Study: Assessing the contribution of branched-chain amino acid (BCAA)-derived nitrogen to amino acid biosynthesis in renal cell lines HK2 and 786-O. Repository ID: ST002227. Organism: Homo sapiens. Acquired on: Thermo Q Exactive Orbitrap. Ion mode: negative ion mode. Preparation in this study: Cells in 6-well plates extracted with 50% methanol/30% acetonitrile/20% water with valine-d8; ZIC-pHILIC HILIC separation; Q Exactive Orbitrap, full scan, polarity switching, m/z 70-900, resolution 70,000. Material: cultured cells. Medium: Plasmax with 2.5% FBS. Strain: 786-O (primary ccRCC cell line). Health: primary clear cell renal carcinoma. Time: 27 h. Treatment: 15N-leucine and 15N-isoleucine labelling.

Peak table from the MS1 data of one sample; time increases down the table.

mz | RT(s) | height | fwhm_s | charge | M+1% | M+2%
679.802 | 756 | 5.2e4 | 9 | - | - | -
532.840 | 758 | 3.1e5 | 56 | - | - | -
158.943 | 758 | 2.2e5 | 189 | - | - | -
294.871 | 758 | 2.0e5 | 54 | - | - | -
98.966 | 758 | 1.4e5 | 65 | - | - | -
96.984 | 758 | 6.5e4 | 16 | - | - | -
309.100 | 758 | 6.5e4 | 13 | - | - | -
641.806 | 758 | 5.6e4 | 23 | - | - | -
536.067 | 759 | 9.1e4 | 10 | - | - | -
169.065 | 759 | 8.9e4 | 21 | - | - | -
142.050 | 759 | 7.6e4 | 11 | - | - | -
99.081 | 759 | 5.1e4 | 13 | - | - | -
178.880 | 759 | 4.7e4 | 9 | - | - | -
630.817 | 760 | 2.8e5 | 51 | - | - | -
129.055 | 760 | 2.1e5 | 221 | - | - | -
652.799 | 760 | 1.5e5 | 36 | - | - | -
271.999 | 760 | 1.0e5 | 11 | - | - | -
194.081 | 760 | 9.7e4 | 28 | - | - | -
94.993 | 760 | 9.5e4 | 14 | - | - | -
392.857 | 760 | 9.2e4 | 11 | - | - | -
646.782 | 760 | 9.0e4 | 11 | - | - | -
110.975 | 760 | 8.7e4 | 30 | - | - | -
96.956 | 760 | 7.3e4 | 14 | - | - | -
650.772 | 760 | 5.1e4 | 19 | - | - | -
649.789 | 760 | 5.0e4 | 10 | - | - | -
149.024 | 760 | 5.0e4 | 14 | - | - | -
163.076 | 760 | 4.7e4 | 23 | - | - | -
98.956 | 761 | 6.8e5 | 35 | - | - | -
149.097 | 761 | 1.1e5 | 303 | - | - | -
319.043 | 761 | 7.7e4 | 13 | - | - | -
183.082 | 761 | 4.8e4 | 15 | - | - | -
80.965 | 763 | 2.1e5 | 50 | - | - | -
425.080 | 763 | 9.6e4 | 10 | - | - | -
154.087 | 763 | 8.8e4 | 63 | - | - | -
127.040 | 763 | 5.6e4 | 10 | - | - | -
194.996 | 763 | 4.6e4 | 11 | - | - | -
84.009 | 764 | 6.5e5 | 9 | - | - | -
98.964 | 764 | 1.4e5 | 31 | - | - | -
97.959 | 764 | 1.3e5 | 29 | - | - | -
196.940 | 764 | 8.4e4 | 30 | - | - | -
434.803 | 764 | 7.5e4 | 21 | - | - | -
194.927 | 765 | 1.4e5 | 26 | - | - | -
172.142 | 765 | 7.2e4 | 31 | - | - | -
642.788 | 765 | 6.2e4 | 14 | - | - | -
259.021 | 767 | 7.0e5 | 11 | 1 | 7 | -
336.886 | 767 | 2.3e5 | 83 | - | - | -
356.998 | 767 | 2.2e5 | 9 | - | - | -
356.989 | 767 | 7.7e4 | 10 | - | - | -
450.828 | 767 | 7.1e4 | 29 | - | - | -
100.040 | 767 | 6.8e4 | 26 | - | - | -
182.996 | 767 | 4.8e4 | 28 | - | - | -
105.936 | 768 | 6.5e5 | 13 | - | - | -
275.088 | 768 | 1.6e5 | 10 | - | - | -
276.084 | 768 | 9.8e4 | 10 | - | - | -
196.922 | 768 | 6.8e4 | 10 | - | - | -
574.795 | 768 | 5.9e4 | 6 | - | - | -
194.974 | 768 | 5.6e4 | 8 | - | - | -
139.023 | 768 | 5.3e4 | 9 | - | - | -
125.900 | 769 | 1.8e5 | 9 | - | - | -
303.083 | 770 | 2.4e5 | 10 | - | - | -
200.985 | 770 | 1.2e5 | 58 | - | - | -
180.882 | 770 | 6.4e4 | 31 | - | - | -
401.060 | 772 | 1.2e5 | 10 | - | - | -
254.874 | 772 | 8.0e4 | 82 | - | - | -
646.781 | 772 | 5.9e4 | 10 | - | - | -
304.079 | 772 | 5.9e4 | 9 | - | - | -
409.144 | 772 | 5.0e4 | 10 | - | - | -
668.763 | 772 | 5.0e4 | 14 | - | - | -
99.925 | 772 | 4.9e4 | 26 | - | - | -
554.822 | 773 | 1.5e5 | 39 | - | - | -
176.943 | 773 | 9.4e4 | 11 | - | - | -
742.065 | 773 | 6.6e4 | 9 | - | - | -
118.918 | 773 | 5.3e4 | 10 | - | - | -
156.066 | 773 | 4.6e4 | 10 | - | - | -
123.902 | 774 | 7.1e5 | 53 | - | - | -
125.900 | 774 | 2.7e5 | 14 | - | - | -
176.889 | 774 | 1.2e5 | 50 | - | - | -
146.045 | 774 | 9.8e4 | 84 | - | - | -
94.993 | 774 | 8.7e4 | 16 | - | - | -
296.819 | 774 | 8.2e4 | 21 | - | - | -
355.837 | 774 | 6.3e4 | 28 | - | - | -
122.024 | 774 | 5.2e4 | 9 | - | - | -
232.924 | 774 | 5.1e4 | 6 | - | - | -
402.057 | 774 | 4.7e4 | 6 | - | - | -
138.970 | 775 | 7.9e5 | 9 | - | - | -
198.892 | 775 | 5.0e5 | 71 | - | - | -
179.884 | 775 | 2.3e5 | 49 | - | - | -
674.780 | 775 | 7.3e4 | 29 | - | - | -
159.066 | 775 | 6.6e4 | 5 | - | - | -
244.170 | 775 | 6.4e4 | 14 | - | - | -
88.004 | 775 | 5.5e4 | 34 | - | - | -
548.805 | 775 | 5.2e4 | 6 | - | - | -
80.012 | 777 | 2.1e5 | 253 | - | - | -
196.885 | 777 | 1.5e5 | 24 | - | - | -
196.866 | 777 | 1.5e5 | 13 | - | - | -
196.903 | 777 | 1.3e5 | 44 | - | - | -
114.936 | 777 | 1.1e5 | 6 | - | - | -
414.804 | 777 | 8.1e4 | 18 | - | - | -
96.984 | 777 | 5.8e4 | 10 | - | - | -
92.025 | 777 | 4.9e4 | 13 | - | - | -
103.999 | 778 | 5.7e5 | 5 | - | - | -
88.988 | 778 | 2.5e5 | 9 | - | - | -
213.185 | 778 | 7.1e4 | 55 | - | - | -
403.990 | 778 | 6.6e4 | 15 | - | - | -
140.966 | 778 | 5.0e4 | 9 | - | - | -
592.767 | 778 | 4.6e4 | 10 | - | - | -
354.838 | 779 | 4.4e5 | 34 | - | - | -
209.030 | 779 | 1.5e5 | 33 | - | - | -
456.846 | 779 | 1.2e5 | 42 | - | - | -
289.067 | 779 | 8.9e4 | 9 | - | - | -
219.183 | 779 | 7.5e4 | 14 | - | - | -
196.928 | 779 | 7.4e4 | 9 | - | - | -
176.943 | 779 | 7.2e4 | 13 | - | - | -
88.048 | 779 | 7.0e4 | 20 | - | - | -
338.065 | 779 | 5.8e4 | 6 | - | - | -
576.804 | 780 | 1.0e5 | 37 | - | - | -
207.014 | 780 | 7.1e4 | 24 | - | - | -
93.019 | 780 | 5.8e4 | 19 | - | - | -
402.994 | 782 | 3.3e5 | 24 | - | - | -
186.964 | 782 | 1.2e5 | 33 | - | - | -
236.023 | 782 | 1.1e5 | 9 | - | - | -
158.009 | 782 | 6.9e4 | 21 | - | - | -
239.128 | 782 | 5.0e4 | 11 | - | - | -
178.880 | 782 | 4.9e4 | 29 | - | - | -
138.019 | 783 | 6.4e5 | 68 | - | - | -
334.838 | 783 | 7.2e4 | 18 | - | - | -
570.786 | 783 | 6.7e4 | 9 | - | - | -
170.996 | 784 | 4.8e5 | 90 | - | - | -
371.537 | 784 | 4.2e5 | 10 | 2 | 44 | -
478.827 | 784 | 7.6e4 | 50 | - | - | -
219.186 | 784 | 7.5e4 | 16 | - | - | -
282.962 | 785 | 2.5e5 | 20 | - | - | -
744.083 | 785 | 2.3e5 | 10 | 1 | 51 | -
480.980 | 785 | 9.3e4 | 20 | - | - | -
196.923 | 785 | 6.6e4 | 8 | - | - | -
154.965 | 787 | 8.1e5 | 49 | - | - | -
196.887 | 787 | 9.8e4 | 14 | - | - | -
219.163 | 787 | 8.1e4 | 9 | - | - | -
103.999 | 788 | 6.3e5 | 72 | - | - | -
116.928 | 788 | 5.3e5 | 28 | - | - | -
125.900 | 788 | 1.9e5 | 13 | - | - | -
282.952 | 788 | 1.7e5 | 14 | - | - | -
196.886 | 788 | 1.5e5 | 40 | - | - | -
284.910 | 788 | 1.5e5 | 20 | - | - | -
588.073 | 788 | 1.4e5 | 10 | 1 | 32 | -
194.927 | 788 | 1.3e5 | 10 | - | - | -
276.869 | 788 | 1.1e5 | 24 | - | - | -
216.918 | 788 | 6.5e4 | 16 | - | - | -
346.055 | 788 | 4.9e4 | 34 | - | - | -
472.809 | 788 | 4.7e4 | 6 | - | - | -
85.029 | 789 | 3.8e5 | 9 | - | - | -
254.903 | 789 | 1.3e5 | 30 | - | - | -
118.942 | 789 | 1.2e5 | 21 | - | - | -
272.914 | 789 | 7.9e4 | 6 | - | - | -
350.900 | 789 | 6.2e4 | 20 | - | - | -
219.142 | 789 | 4.7e4 | 30 | - | - | -
118.951 | 790 | 4.4e5 | 15 | - | - | -
367.017 | 790 | 2.7e5 | 11 | - | - | -
174.937 | 790 | 2.3e5 | 13 | - | - | -
305.068 | 790 | 1.1e5 | 14 | 2 | 49 | -
142.050 | 790 | 7.6e4 | 213 | - | - | -
348.901 | 790 | 6.0e4 | 19 | - | - | -
176.943 | 790 | 5.7e4 | 11 | - | - | -
129.092 | 792 | 4.5e5 | 47 | - | - | -
264.942 | 792 | 1.8e5 | 9 | - | - | -
611.143 | 792 | 1.4e5 | 13 | - | - | -
612.141 | 792 | 9.2e4 | 11 | 1 | 45 | -
252.914 | 792 | 7.5e4 | 10 | - | - | -
95.980 | 793 | 2.9e5 | 45 | - | - | -
266.899 | 793 | 1.9e5 | 10 | - | - | -
125.899 | 793 | 1.7e5 | 11 | - | - | -
264.951 | 793 | 1.7e5 | 10 | - | - | -
352.967 | 793 | 5.4e4 | 8 | - | - | -
270.925 | 793 | 5.2e4 | 9 | - | - | -
94.993 | 794 | 1.2e5 | 14 | - | - | -
261.072 | 794 | 7.8e4 | 11 | - | - | -
368.014 | 794 | 6.5e4 | 13 | - | - | -
133.087 | 794 | 5.8e4 | 48 | - | - | -
229.046 | 794 | 4.9e4 | 9 | - | - | -
136.962 | 796 | 2.7e5 | 10 | - | - | -
275.871 | 796 | 2.3e5 | 34 | - | - | -
247.056 | 796 | 1.9e5 | 11 | - | - | -
244.952 | 796 | 1.8e5 | 11 | - | - | -
529.954 | 796 | 1.4e5 | 43 | - | - | -
324.918 | 796 | 1.4e5 | 11 | - | - | -
322.929 | 796 | 8.7e4 | 13 | - | - | -
335.101 | 796 | 7.0e4 | 19 | - | - | -
248.053 | 796 | 5.4e4 | 11 | - | - | -
246.061 | 796 | 5.2e4 | 6 | - | - | -
352.849 | 797 | 4.1e5 | 33 | 1 | 23 | 6
195.991 | 797 | 6.4e4 | 25 | - | - | -
374.833 | 797 | 5.2e4 | 37 | - | - | -
226.941 | 797 | 5.0e4 | 15 | - | - | -
603.964 | 798 | 8.1e4 | 24 | - | - | -
75.008 | 798 | 6.7e4 | 30 | - | - | -
276.071 | 798 | 6.5e4 | 11 | - | - | -
625.945 | 798 | 6.0e4 | 25 | - | - | -
284.267 | 798 | 4.7e4 | 10 | - | - | -
134.894 | 798 | 4.6e4 | 14 | - | - | -
228.920 | 799 | 8.4e4 | 29 | - | - | -
